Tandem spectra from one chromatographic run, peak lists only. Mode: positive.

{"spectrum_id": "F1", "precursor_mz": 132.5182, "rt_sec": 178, "peak_mz": [62.929, 64.927, 77.037, 79.054, 91.054, 65.038, 67.054, 90.977, 81.070, 123.080, 71.049, 89.059, 93.069, 95.084, 102.090, 97.065, 109.064, 69.069, 84.081, 101.058, 69.033, 123.116, 115.052, 105.068, 80.050, 73.028, 93.056, 70.065], "h": [100, 40, 33, 22, 21, 18, 17, 16, 15, 14, 12, 12, 12, 11, 11, 11, 10, 10, 10, 9, 9, 8, 8, 8, 7, 7, 7, 7]}

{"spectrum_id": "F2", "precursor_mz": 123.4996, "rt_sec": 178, "peak_mz": [62.929, 64.927, 77.038, 91.054, 81.070, 67.054, 69.070, 79.053, 90.976, 73.028, 89.058, 65.037, 105.070, 95.084, 87.045, 115.054, 84.081, 119.084, 97.065, 93.070, 84.959, 71.048, 83.049, 107.049, 117.066, 85.064, 109.101, 70.065], "h": [100, 34, 29, 16, 16, 15, 13, 13, 12, 11, 10, 10, 9, 9, 9, 9, 8, 8, 7, 7, 7, 7, 6, 6, 6, 5, 5, 5]}

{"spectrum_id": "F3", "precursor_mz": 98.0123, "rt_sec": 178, "peak_mz": [62.928, 64.927, 77.038, 79.054, 81.070, 65.038, 91.053, 67.054, 84.080, 89.060, 93.069, 72.937, 90.975, 87.043, 95.084, 83.048, 71.049, 73.027, 69.069, 94.065, 70.065, 80.050, 84.958, 73.063], "h": [100, 36, 28, 26, 18, 17, 16, 16, 11, 11, 10, 10, 10, 9, 8, 8, 7, 6, 6, 6, 5, 5, 5, 4]}

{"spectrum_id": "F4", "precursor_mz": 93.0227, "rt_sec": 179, "peak_mz": [62.929, 64.927, 77.038, 91.054, 79.053, 81.069, 89.058, 67.054, 73.028, 90.976, 65.038, 69.069, 71.048, 84.081, 71.929, 70.066, 84.959, 83.048, 63.022], "h": [100, 48, 27, 20, 17, 17, 14, 13, 9, 9, 9, 8, 6, 6, 5, 5, 5, 4, 4]}

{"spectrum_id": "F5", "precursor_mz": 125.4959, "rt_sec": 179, "peak_mz": [62.929, 64.927, 77.038, 91.054, 81.069, 89.059, 67.054, 79.054, 73.029, 105.070, 65.038, 97.063, 123.080, 90.976, 93.069, 95.084, 115.053, 69.070, 87.043, 73.064, 71.050, 102.091, 106.064, 80.052, 70.064, 101.058, 95.049, 84.081], "h": [100, 43, 28, 27, 21, 19, 19, 16, 13, 12, 12, 12, 12, 10, 10, 10, 9, 9, 8, 8, 8, 8, 7, 7, 7, 6, 6, 6]}

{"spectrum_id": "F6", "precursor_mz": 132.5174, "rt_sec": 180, "peak_mz": [62.929, 64.927, 77.038, 79.054, 67.054, 91.053, 81.069, 71.049, 89.059, 105.069, 90.977, 65.038, 73.028, 123.080, 95.085, 69.069, 93.069, 107.084, 87.043, 107.049, 97.063, 69.033, 72.937, 84.081, 108.080, 123.117, 68.051, 128.061], "h": [100, 44, 30, 22, 20, 19, 15, 14, 14, 13, 12, 10, 10, 10, 10, 9, 9, 9, 8, 8, 8, 6, 6, 6, 6, 5, 5, 5]}

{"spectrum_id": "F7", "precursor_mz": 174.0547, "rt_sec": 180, "peak_mz": [62.929, 64.927, 77.038, 67.054, 79.054, 91.054, 89.059, 81.070, 95.085, 105.069, 71.048, 87.044, 102.091, 123.079, 69.069, 73.028, 103.054, 80.050, 90.976, 65.039, 123.115, 93.068, 106.066, 72.937, 117.068, 128.061, 119.085, 133.084], "h": [100, 40, 31, 22, 16, 16, 14, 13, 12, 12, 11, 9, 9, 8, 8, 8, 8, 7, 7, 7, 6, 6, 6, 6, 6, 5, 5, 5]}

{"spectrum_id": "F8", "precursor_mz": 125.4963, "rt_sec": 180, "peak_mz": [62.929, 64.927, 77.038, 91.053, 67.054, 79.054, 81.070, 89.059, 105.069, 73.027, 95.086, 90.976, 65.038, 69.069, 119.085, 115.052, 123.081, 60.081, 97.064, 70.066, 93.068, 84.080, 87.043, 85.065, 109.100, 102.090, 69.033, 107.084], "h": [100, 45, 33, 27, 17, 16, 16, 14, 12, 12, 12, 12, 11, 10, 9, 9, 8, 8, 8, 8, 7, 7, 7, 7, 7, 6, 6, 6]}

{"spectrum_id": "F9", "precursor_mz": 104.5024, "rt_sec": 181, "peak_mz": [62.923, 64.921, 77.031, 81.061, 91.045, 79.046, 67.047, 89.050, 65.031, 95.076, 93.060, 102.081, 69.063, 71.042, 87.035, 97.055, 70.058, 73.021, 90.968, 72.929, 83.077, 101.050, 96.072, 83.040, 84.073, 94.056], "h": [100, 46, 25, 20, 20, 16, 15, 15, 14, 10, 9, 9, 9, 8, 8, 8, 7, 7, 7, 7, 6, 6, 5, 5, 5, 5]}

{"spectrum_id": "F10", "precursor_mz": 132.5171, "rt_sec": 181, "peak_mz": [62.928, 64.927, 77.038, 91.054, 79.054, 67.054, 89.059, 81.070, 93.069, 95.084, 123.080, 80.049, 72.937, 90.977, 105.068, 73.028, 87.043, 71.048, 65.037, 107.084, 117.069, 119.084, 70.064, 120.080, 73.064, 123.116, 97.064, 102.090], "h": [100, 43, 32, 27, 21, 19, 14, 13, 12, 12, 11, 10, 10, 10, 9, 9, 8, 8, 8, 8, 8, 7, 7, 6, 6, 5, 5, 5]}

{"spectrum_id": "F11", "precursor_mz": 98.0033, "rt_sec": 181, "peak_mz": [62.923, 64.920, 77.030, 91.045, 67.047, 81.061, 79.046, 89.051, 90.967, 69.063, 65.032, 87.036, 95.075, 84.073, 93.060, 73.020, 67.927, 70.058, 71.042, 83.077, 82.056, 71.922, 72.930, 80.938, 85.056, 68.044], "h": [100, 42, 27, 22, 20, 15, 15, 13, 9, 9, 8, 7, 7, 7, 7, 7, 6, 5, 5, 5, 5, 4, 4, 4, 4, 4]}

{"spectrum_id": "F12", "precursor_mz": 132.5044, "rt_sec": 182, "peak_mz": [62.923, 64.921, 77.031, 79.047, 67.048, 89.052, 81.062, 91.045, 123.069, 90.967, 95.077, 71.042, 65.031, 119.074, 87.035, 123.103, 97.055, 107.040, 107.074, 117.056, 93.060, 84.949, 70.057, 109.054, 72.930, 73.021, 99.034, 121.051], "h": [100, 47, 35, 21, 19, 17, 17, 17, 14, 12, 12, 11, 11, 8, 8, 8, 8, 8, 7, 7, 7, 7, 7, 6, 6, 6, 6, 6]}

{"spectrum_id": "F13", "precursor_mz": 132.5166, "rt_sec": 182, "peak_mz": [62.929, 64.927, 77.038, 79.054, 81.069, 91.054, 67.054, 89.060, 93.069, 90.977, 71.049, 105.069, 95.086, 65.038, 123.079, 69.070, 84.080, 72.936, 123.116, 80.050, 97.065, 107.085, 102.091, 70.065, 109.101, 68.051, 107.050, 87.044], "h": [100, 37, 30, 22, 17, 17, 16, 14, 11, 11, 11, 10, 10, 9, 8, 8, 8, 8, 8, 7, 7, 6, 6, 6, 6, 6, 6, 5]}

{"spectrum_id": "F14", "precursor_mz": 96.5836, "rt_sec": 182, "peak_mz": [62.929, 64.927, 77.038, 91.054, 67.054, 79.053, 81.070, 65.038, 89.059, 90.977, 84.081, 69.070, 87.043, 72.936, 73.028, 71.049, 80.051, 93.068, 85.029, 70.065, 83.084, 95.048, 60.080], "h": [100, 47, 33, 18, 17, 15, 13, 13, 12, 12, 9, 9, 9, 8, 8, 7, 7, 7, 6, 5, 5, 5, 4]}

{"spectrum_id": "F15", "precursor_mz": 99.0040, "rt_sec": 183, "peak_mz": [62.929, 64.927, 77.038, 67.054, 91.054, 81.069, 89.059, 79.053, 65.038, 69.069, 93.069, 95.086, 90.976, 87.043, 67.934, 73.027, 71.049, 80.051, 82.066, 94.065, 83.049], "h": [100, 47, 27, 25, 21, 20, 18, 16, 14, 11, 11, 11, 10, 8, 8, 7, 7, 7, 6, 5, 4]}

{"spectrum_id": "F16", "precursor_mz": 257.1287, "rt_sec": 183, "peak_mz": [62.929, 64.927, 77.038, 67.054, 91.054, 79.054, 81.070, 89.060, 123.080, 65.038, 105.070, 97.064, 90.977, 202.107, 87.044, 133.064, 119.084, 69.068, 84.080, 107.049, 70.065, 102.090, 95.085, 71.050, 99.043, 83.086, 93.068, 73.028], "h": [100, 39, 24, 24, 20, 19, 18, 15, 13, 11, 11, 10, 9, 8, 8, 8, 8, 7, 7, 7, 7, 7, 6, 6, 6, 6, 6, 6]}

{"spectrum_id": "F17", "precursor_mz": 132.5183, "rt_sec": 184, "peak_mz": [62.929, 64.927, 77.038, 91.054, 67.054, 81.070, 65.038, 79.053, 95.084, 123.080, 87.044, 89.059, 90.976, 70.065, 123.115, 105.070, 73.028, 71.049, 93.070, 69.033, 97.063, 119.084, 121.100, 69.070, 115.051, 120.081, 109.066, 107.048], "h": [100, 44, 37, 23, 20, 20, 16, 15, 13, 12, 11, 11, 11, 10, 10, 9, 9, 9, 9, 8, 7, 7, 7, 7, 7, 7, 6, 6]}

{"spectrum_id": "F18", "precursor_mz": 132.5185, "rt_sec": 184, "peak_mz": [62.929, 64.927, 77.038, 91.053, 79.054, 81.069, 67.054, 89.059, 65.039, 105.069, 93.069, 123.079, 107.086, 71.048, 97.064, 95.085, 73.028, 90.975, 84.080, 69.069, 102.091, 80.049, 101.058, 83.048, 70.065, 128.061, 87.044, 72.937], "h": [100, 48, 35, 25, 19, 17, 15, 14, 13, 12, 11, 10, 10, 10, 10, 10, 10, 9, 9, 8, 8, 7, 7, 7, 7, 7, 6, 5]}

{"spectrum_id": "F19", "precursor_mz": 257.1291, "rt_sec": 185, "peak_mz": [62.929, 64.927, 67.053, 79.054, 77.038, 91.054, 65.039, 89.060, 87.043, 81.069, 71.049, 105.069, 90.976, 95.085, 70.066, 84.081, 69.069, 93.069, 123.079, 73.028, 80.054, 106.066, 119.084, 97.064, 123.116, 115.053, 107.084, 109.066], "h": [100, 45, 27, 25, 25, 21, 17, 17, 16, 15, 14, 13, 11, 11, 10, 10, 9, 9, 8, 8, 8, 8, 8, 7, 7, 6, 6, 6]}

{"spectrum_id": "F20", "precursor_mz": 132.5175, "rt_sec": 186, "peak_mz": [62.928, 64.927, 77.038, 91.054, 79.054, 81.070, 67.054, 89.060, 87.044, 65.038, 95.085, 107.085, 115.053, 93.068, 105.070, 90.975, 102.091, 97.065, 123.079, 72.937, 69.070, 71.049, 84.080, 123.115, 70.066, 94.065, 80.051, 83.085], "h": [100, 36, 36, 23, 23, 20, 20, 15, 13, 12, 10, 10, 9, 9, 9, 9, 9, 8, 8, 8, 8, 8, 8, 8, 7, 6, 6, 6]}

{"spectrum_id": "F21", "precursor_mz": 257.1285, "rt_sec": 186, "peak_mz": [62.928, 64.927, 91.053, 77.038, 67.054, 79.054, 81.069, 89.060, 97.065, 87.043, 95.085, 93.069, 65.038, 71.049, 123.117, 107.085, 69.070, 73.028, 123.081, 70.065, 72.937, 69.033, 133.086, 119.084, 84.959, 99.044, 105.069, 80.050], "h": [100, 43, 30, 27, 22, 19, 13, 13, 12, 12, 12, 11, 10, 10, 10, 9, 9, 8, 8, 8, 7, 7, 7, 6, 6, 6, 6, 6]}

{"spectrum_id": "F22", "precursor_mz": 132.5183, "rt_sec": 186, "peak_mz": [62.929, 64.927, 77.038, 67.054, 81.069, 79.053, 71.049, 91.053, 89.059, 90.976, 72.936, 105.070, 95.084, 93.069, 70.064, 73.028, 123.079, 123.116, 65.038, 97.065, 69.069, 87.044, 113.059, 102.090, 84.081, 69.032, 82.066, 80.050], "h": [100, 46, 33, 23, 22, 22, 17, 17, 14, 14, 13, 12, 12, 11, 11, 11, 11, 10, 10, 10, 9, 9, 8, 7, 7, 6, 6, 6]}

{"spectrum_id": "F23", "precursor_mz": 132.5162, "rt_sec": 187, "peak_mz": [62.928, 64.926, 77.038, 67.054, 91.054, 79.054, 81.069, 89.059, 69.070, 105.070, 65.038, 123.080, 123.115, 87.043, 71.049, 93.070, 70.065, 80.052, 97.064, 107.086, 102.090, 115.053, 119.085, 73.028, 99.043, 109.100, 121.099, 72.936], "h": [100, 44, 25, 23, 20, 15, 14, 13, 13, 12, 11, 10, 9, 8, 8, 8, 8, 8, 7, 7, 7, 7, 6, 6, 6, 6, 5, 5]}

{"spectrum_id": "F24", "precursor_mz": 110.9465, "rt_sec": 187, "peak_mz": [62.929, 64.927, 77.038, 79.054, 65.038, 81.069, 67.053, 69.070, 89.059, 91.054, 71.049, 87.044, 90.976, 93.069, 105.069, 84.960, 70.064, 72.937, 102.091, 95.085, 84.080, 101.059, 106.065, 73.028, 107.084, 109.065, 99.043, 83.049], "h": [100, 44, 23, 17, 17, 16, 15, 13, 13, 13, 10, 10, 9, 9, 8, 7, 7, 6, 6, 5, 5, 4, 4, 4, 4, 4, 4, 4]}

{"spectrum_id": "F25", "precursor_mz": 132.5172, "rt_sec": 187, "peak_mz": [62.929, 64.927, 77.038, 91.054, 67.054, 79.053, 81.070, 95.084, 123.080, 90.976, 93.069, 89.059, 71.049, 69.069, 117.069, 84.080, 65.039, 97.064, 73.027, 102.090, 105.069, 107.084, 70.065, 123.115, 124.111, 115.055, 83.085, 121.100], "h": [100, 47, 33, 25, 20, 20, 15, 13, 13, 12, 12, 11, 11, 11, 10, 10, 10, 9, 8, 8, 8, 8, 8, 7, 7, 7, 6, 6]}

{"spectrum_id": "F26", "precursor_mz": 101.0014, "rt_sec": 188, "peak_mz": [62.929, 64.927, 77.038, 91.054, 67.054, 81.069, 79.055, 87.043, 65.039, 89.059, 70.065, 73.028, 72.937, 69.070, 71.048, 93.069, 95.085, 90.976, 83.048, 85.029, 80.051, 69.033, 84.959, 99.043, 84.081, 97.065, 82.064, 71.085], "h": [100, 46, 37, 22, 20, 18, 16, 13, 13, 12, 11, 10, 10, 10, 10, 8, 8, 8, 7, 7, 6, 6, 6, 6, 6, 5, 5, 4]}

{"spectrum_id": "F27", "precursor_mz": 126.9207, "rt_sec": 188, "peak_mz": [62.928, 64.927, 77.038, 79.054, 89.060, 91.054, 81.069, 67.053, 123.079, 65.038, 73.028, 105.069, 71.049, 107.085, 87.044, 102.090, 90.976, 123.116, 70.065, 93.068, 95.084, 69.033, 94.067, 97.064, 115.053, 72.937, 84.959, 84.080], "h": [100, 39, 31, 22, 21, 19, 19, 18, 14, 14, 12, 11, 11, 10, 9, 9, 8, 8, 7, 7, 7, 6, 6, 6, 6, 6, 5, 5]}

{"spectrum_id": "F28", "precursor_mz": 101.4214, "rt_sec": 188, "peak_mz": [62.929, 64.927, 77.038, 91.054, 67.054, 89.059, 81.069, 79.053, 90.976, 65.038, 93.069, 71.049, 87.043, 73.028, 95.085, 69.070, 84.080, 97.064, 93.057, 80.050, 99.045, 83.047, 70.066, 72.936, 92.050, 82.066, 94.064], "h": [100, 43, 27, 22, 18, 17, 16, 13, 12, 12, 10, 9, 8, 7, 7, 7, 6, 6, 6, 6, 5, 5, 5, 5, 4, 4, 4]}

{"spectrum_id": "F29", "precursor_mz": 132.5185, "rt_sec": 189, "peak_mz": [62.929, 64.927, 77.038, 89.059, 91.054, 67.054, 81.069, 79.054, 71.049, 105.069, 95.085, 65.038, 107.085, 97.064, 73.028, 70.065, 90.976, 93.069, 123.080, 73.064, 69.069, 84.079, 87.044, 107.048, 102.091, 123.116, 119.085, 106.065], "h": [100, 36, 26, 19, 17, 17, 15, 13, 11, 10, 10, 9, 9, 9, 9, 8, 8, 8, 8, 7, 7, 6, 6, 6, 6, 5, 5, 5]}

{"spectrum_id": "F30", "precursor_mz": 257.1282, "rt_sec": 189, "peak_mz": [62.929, 64.927, 77.038, 67.054, 81.070, 91.053, 89.058, 79.054, 73.028, 90.976, 69.070, 87.044, 65.038, 80.051, 123.080, 115.053, 101.060, 93.068, 105.068, 97.064, 95.084, 107.085, 119.084, 133.082, 190.911, 71.048, 70.065, 102.091], "h": [100, 31, 22, 22, 21, 16, 14, 14, 11, 10, 9, 8, 8, 8, 7, 7, 7, 6, 6, 6, 6, 6, 6, 5, 5, 5, 5, 5]}

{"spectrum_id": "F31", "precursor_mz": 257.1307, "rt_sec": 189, "peak_mz": [62.929, 64.927, 77.038, 79.054, 67.054, 91.053, 89.059, 105.068, 90.975, 87.044, 123.080, 81.070, 71.048, 95.085, 93.069, 65.039, 97.064, 115.052, 84.080, 73.028, 84.959, 69.069, 107.082, 70.064, 78.044, 101.060, 132.078, 80.051], "h": [100, 49, 36, 23, 20, 20, 14, 14, 14, 14, 13, 13, 11, 10, 10, 10, 9, 8, 8, 8, 8, 7, 7, 7, 7, 6, 6, 6]}

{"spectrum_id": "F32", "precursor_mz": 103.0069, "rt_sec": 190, "peak_mz": [62.928, 64.926, 77.038, 91.054, 67.053, 81.069, 89.060, 79.054, 65.038, 69.070, 93.069, 95.085, 71.049, 90.976, 97.065, 73.028, 84.081, 82.063, 92.057, 87.042, 80.052, 73.065, 95.049, 67.042, 94.064], "h": [100, 35, 33, 23, 22, 19, 16, 16, 12, 12, 11, 10, 9, 9, 9, 9, 9, 6, 6, 6, 5, 5, 5, 5, 4]}

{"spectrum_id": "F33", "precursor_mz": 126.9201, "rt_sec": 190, "peak_mz": [62.929, 64.927, 77.038, 79.054, 91.054, 67.054, 89.059, 81.069, 93.069, 65.039, 123.079, 71.048, 90.976, 73.028, 107.084, 95.085, 80.050, 70.065, 73.065, 87.044, 123.115, 109.100, 72.936, 69.069, 97.065, 107.048, 115.052, 94.065], "h": [100, 52, 35, 26, 23, 16, 16, 14, 14, 13, 12, 11, 11, 10, 10, 10, 9, 9, 8, 8, 7, 7, 7, 6, 6, 6, 6, 6]}

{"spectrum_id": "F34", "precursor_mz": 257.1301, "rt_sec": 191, "peak_mz": [62.929, 64.926, 77.038, 81.069, 89.059, 67.054, 91.054, 79.053, 95.084, 123.080, 90.977, 73.028, 65.038, 93.069, 105.070, 87.043, 70.065, 102.090, 107.086, 97.065, 71.049, 113.058, 69.069, 115.052, 80.051, 121.066, 73.064, 106.065], "h": [100, 42, 31, 18, 17, 15, 15, 12, 11, 10, 10, 10, 10, 9, 9, 9, 8, 8, 8, 7, 7, 7, 7, 7, 6, 6, 5, 5]}

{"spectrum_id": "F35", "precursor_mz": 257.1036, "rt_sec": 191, "peak_mz": [62.922, 64.920, 79.046, 77.031, 91.045, 81.062, 67.047, 89.050, 95.075, 69.063, 65.032, 105.058, 71.042, 87.035, 90.968, 93.059, 70.058, 73.020, 133.073, 123.066, 94.057, 102.080, 84.951, 121.088, 80.043, 119.072, 93.047, 111.032], "h": [100, 50, 23, 21, 19, 17, 17, 16, 13, 12, 12, 11, 11, 11, 10, 10, 10, 9, 7, 7, 7, 7, 7, 7, 7, 7, 7, 6]}

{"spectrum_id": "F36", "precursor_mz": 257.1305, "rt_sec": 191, "peak_mz": [62.929, 64.927, 77.038, 91.053, 67.054, 79.054, 105.069, 89.058, 123.080, 81.069, 65.038, 69.069, 95.084, 93.069, 71.049, 73.027, 83.085, 119.085, 87.043, 90.976, 123.116, 107.085, 97.065, 84.080, 78.033, 128.061, 102.090, 67.934], "h": [100, 41, 34, 28, 25, 20, 17, 16, 14, 14, 13, 10, 9, 9, 9, 9, 8, 8, 8, 7, 7, 7, 6, 6, 6, 6, 6, 6]}

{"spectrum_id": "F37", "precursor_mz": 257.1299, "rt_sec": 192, "peak_mz": [62.929, 64.927, 77.038, 91.053, 67.054, 79.054, 81.069, 69.070, 89.059, 90.977, 95.085, 65.038, 93.069, 73.028, 71.048, 123.080, 107.084, 87.043, 69.034, 105.068, 84.081, 80.053, 84.959, 72.080, 190.912, 94.065, 109.066, 97.064], "h": [100, 42, 30, 23, 21, 18, 15, 12, 11, 10, 9, 9, 9, 9, 8, 8, 8, 8, 7, 7, 7, 7, 7, 6, 6, 6, 6, 6]}

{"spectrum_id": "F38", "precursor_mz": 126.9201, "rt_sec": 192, "peak_mz": [62.929, 64.927, 77.038, 91.054, 79.053, 67.054, 81.069, 89.059, 95.085, 90.976, 70.065, 119.085, 69.070, 71.048, 73.028, 80.050, 105.069, 93.068, 65.038, 87.044, 123.080, 97.064, 83.085, 107.084, 107.049, 123.116, 73.066, 84.080], "h": [100, 44, 30, 26, 20, 18, 17, 14, 13, 13, 9, 9, 8, 8, 8, 7, 7, 7, 7, 7, 7, 7, 7, 6, 6, 6, 5, 5]}

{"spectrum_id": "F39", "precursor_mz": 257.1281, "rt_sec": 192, "peak_mz": [62.929, 64.927, 77.038, 91.053, 79.054, 89.060, 67.054, 81.070, 123.080, 87.044, 84.080, 90.976, 93.068, 69.069, 95.086, 70.065, 107.086, 65.039, 105.068, 109.064, 71.049, 106.065, 123.116, 102.090, 97.065, 129.069, 190.912, 202.105], "h": [100, 40, 34, 22, 20, 18, 13, 12, 11, 11, 10, 10, 9, 9, 8, 8, 8, 8, 8, 8, 7, 7, 7, 7, 7, 6, 6, 6]}

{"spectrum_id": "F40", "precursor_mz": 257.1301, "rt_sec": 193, "peak_mz": [62.929, 64.927, 77.038, 81.070, 89.059, 67.054, 91.054, 65.038, 90.976, 79.053, 69.070, 87.044, 123.081, 93.069, 71.049, 123.115, 107.084, 133.087, 83.085, 84.959, 73.028, 133.065, 105.069, 102.090, 106.063, 84.079, 101.059, 99.042], "h": [100, 47, 30, 21, 18, 17, 17, 13, 10, 10, 10, 10, 10, 9, 9, 9, 8, 8, 8, 8, 8, 8, 8, 7, 7, 7, 7, 6]}

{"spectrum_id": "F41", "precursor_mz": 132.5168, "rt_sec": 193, "peak_mz": [62.929, 64.927, 77.038, 67.054, 89.060, 79.054, 91.053, 81.069, 105.070, 69.069, 87.044, 71.049, 93.069, 90.976, 97.064, 123.116, 95.085, 115.053, 109.101, 119.085, 123.081, 113.059, 73.065, 69.033, 80.052, 73.027, 65.038, 84.081], "h": [100, 46, 29, 25, 18, 16, 15, 14, 11, 11, 11, 11, 10, 10, 9, 9, 9, 7, 7, 7, 7, 6, 6, 6, 6, 6, 6, 5]}

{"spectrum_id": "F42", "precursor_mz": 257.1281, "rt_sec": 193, "peak_mz": [62.929, 64.927, 77.038, 79.054, 89.059, 67.053, 81.069, 91.053, 105.069, 90.976, 65.038, 95.085, 80.050, 73.028, 93.069, 123.080, 107.084, 69.069, 87.044, 121.101, 119.084, 109.067, 99.043, 71.049, 97.066, 70.065, 78.043, 133.085], "h": [100, 42, 37, 25, 22, 20, 20, 19, 15, 14, 12, 12, 12, 11, 11, 9, 8, 8, 8, 7, 7, 6, 6, 6, 6, 6, 6, 5]}

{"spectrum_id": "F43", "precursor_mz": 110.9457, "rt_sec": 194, "peak_mz": [62.929, 77.038, 64.927, 79.054, 67.054, 89.060, 91.054, 81.069, 65.038, 71.048, 69.069, 87.043, 90.976, 105.069, 102.091, 70.065, 107.083, 73.028, 84.080, 93.070, 95.049, 72.938, 107.048, 109.099, 95.084, 109.064, 103.052, 95.059], "h": [100, 38, 35, 24, 23, 22, 16, 15, 14, 14, 13, 13, 11, 10, 10, 9, 9, 8, 8, 7, 7, 6, 6, 6, 6, 6, 5, 5]}

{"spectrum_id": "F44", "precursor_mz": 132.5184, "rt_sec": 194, "peak_mz": [62.928, 64.927, 77.038, 91.054, 67.054, 81.070, 79.054, 89.059, 90.976, 65.038, 123.079, 73.028, 95.085, 93.070, 105.069, 87.044, 123.115, 69.069, 70.065, 71.049, 72.937, 84.080, 119.084, 94.064, 80.051, 106.065, 115.053, 121.100], "h": [100, 41, 31, 23, 22, 19, 17, 13, 12, 11, 11, 9, 9, 9, 8, 8, 8, 7, 7, 7, 7, 6, 6, 6, 6, 6, 5, 5]}

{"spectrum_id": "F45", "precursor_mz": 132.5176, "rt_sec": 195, "peak_mz": [62.929, 64.927, 77.038, 67.054, 79.054, 89.059, 91.054, 81.069, 102.090, 95.085, 65.038, 105.069, 93.069, 123.081, 70.065, 73.029, 90.977, 97.065, 69.070, 71.048, 115.054, 84.081, 87.043, 80.052, 69.033, 123.116, 117.070, 121.099], "h": [100, 38, 28, 26, 25, 21, 18, 16, 11, 11, 11, 9, 9, 9, 9, 8, 8, 8, 8, 8, 7, 7, 7, 6, 6, 6, 5, 5]}

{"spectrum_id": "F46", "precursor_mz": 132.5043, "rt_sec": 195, "peak_mz": [62.922, 64.921, 77.031, 91.044, 87.035, 79.046, 89.050, 67.047, 69.063, 90.968, 81.062, 105.059, 123.068, 93.060, 71.042, 123.105, 65.032, 95.077, 73.021, 107.074, 80.043, 102.081, 97.055, 117.057, 73.056, 69.026, 70.058, 119.073], "h": [100, 41, 35, 23, 17, 17, 16, 13, 12, 12, 11, 11, 9, 9, 9, 8, 8, 8, 7, 7, 7, 7, 7, 7, 6, 6, 6, 6]}

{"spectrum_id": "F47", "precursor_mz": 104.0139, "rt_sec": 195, "peak_mz": [62.929, 64.927, 77.038, 91.054, 89.059, 81.070, 67.054, 79.053, 95.084, 65.038, 69.070, 71.049, 93.069, 70.065, 73.028, 97.064, 87.044, 90.975, 80.049, 84.080, 82.064, 69.034, 102.090, 72.081, 83.085, 85.064, 80.948, 84.959], "h": [100, 45, 24, 23, 19, 17, 17, 15, 12, 12, 11, 11, 10, 8, 8, 7, 7, 6, 6, 6, 6, 5, 5, 4, 4, 4, 4, 4]}

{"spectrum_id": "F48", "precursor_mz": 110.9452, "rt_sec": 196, "peak_mz": [62.929, 64.927, 77.038, 67.054, 89.060, 79.054, 81.069, 93.069, 71.049, 95.085, 91.054, 107.085, 73.027, 105.069, 69.069, 87.044, 84.960, 90.977, 65.038, 94.065, 109.101, 101.058, 97.065, 84.080, 95.057, 106.066, 102.089, 82.065], "h": [100, 41, 29, 22, 18, 16, 14, 13, 12, 12, 11, 9, 8, 8, 8, 8, 8, 7, 6, 6, 6, 6, 6, 6, 6, 5, 5, 5]}

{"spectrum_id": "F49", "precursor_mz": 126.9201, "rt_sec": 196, "peak_mz": [62.929, 64.927, 77.038, 91.054, 81.069, 89.059, 67.054, 87.044, 79.053, 105.070, 107.085, 93.069, 65.038, 95.085, 73.028, 71.049, 102.089, 70.066, 97.064, 90.975, 123.082, 113.059, 69.070, 109.101, 107.049, 95.047, 84.080, 119.083], "h": [100, 45, 34, 20, 19, 17, 15, 14, 12, 12, 12, 10, 10, 9, 9, 9, 8, 8, 7, 7, 7, 7, 7, 6, 5, 5, 5, 5]}

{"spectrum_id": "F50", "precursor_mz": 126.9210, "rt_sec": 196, "peak_mz": [62.929, 64.927, 77.038, 91.054, 79.054, 89.059, 67.054, 81.069, 93.069, 87.043, 73.029, 65.037, 69.070, 95.084, 71.049, 80.053, 123.078, 90.975, 105.069, 102.090, 84.080, 109.064, 119.083, 107.084, 101.060, 115.053, 106.065, 72.936], "h": [100, 39, 24, 23, 21, 18, 17, 13, 12, 11, 11, 11, 10, 9, 9, 8, 8, 8, 7, 7, 6, 5, 5, 5, 5, 5, 5, 4]}

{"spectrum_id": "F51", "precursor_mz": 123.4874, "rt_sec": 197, "peak_mz": [62.922, 64.921, 77.031, 81.062, 89.050, 67.047, 91.045, 71.041, 87.035, 69.063, 79.047, 70.058, 93.060, 90.968, 73.021, 121.089, 95.076, 65.032, 84.951, 119.073, 105.059, 115.041, 69.027, 107.075, 68.042, 83.042, 101.050, 97.054], "h": [100, 48, 27, 19, 18, 17, 15, 14, 14, 11, 11, 11, 10, 10, 9, 8, 8, 8, 7, 7, 7, 7, 7, 6, 6, 6, 6, 5]}

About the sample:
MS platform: 6540 Q-TOF LC/MS
Preparation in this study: Purified toxin standards analysed by reverse-phase LC-MS/MS on an Agilent 6540 Q-TOF.
Material: azaspiracid AZA-5
Run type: standard
Title: MetaboLights MTBLS599 - GNPS Marine toxins spectral database for dereplication purpose
Tags: GNPS Metabolomics MetaboLights
Accession: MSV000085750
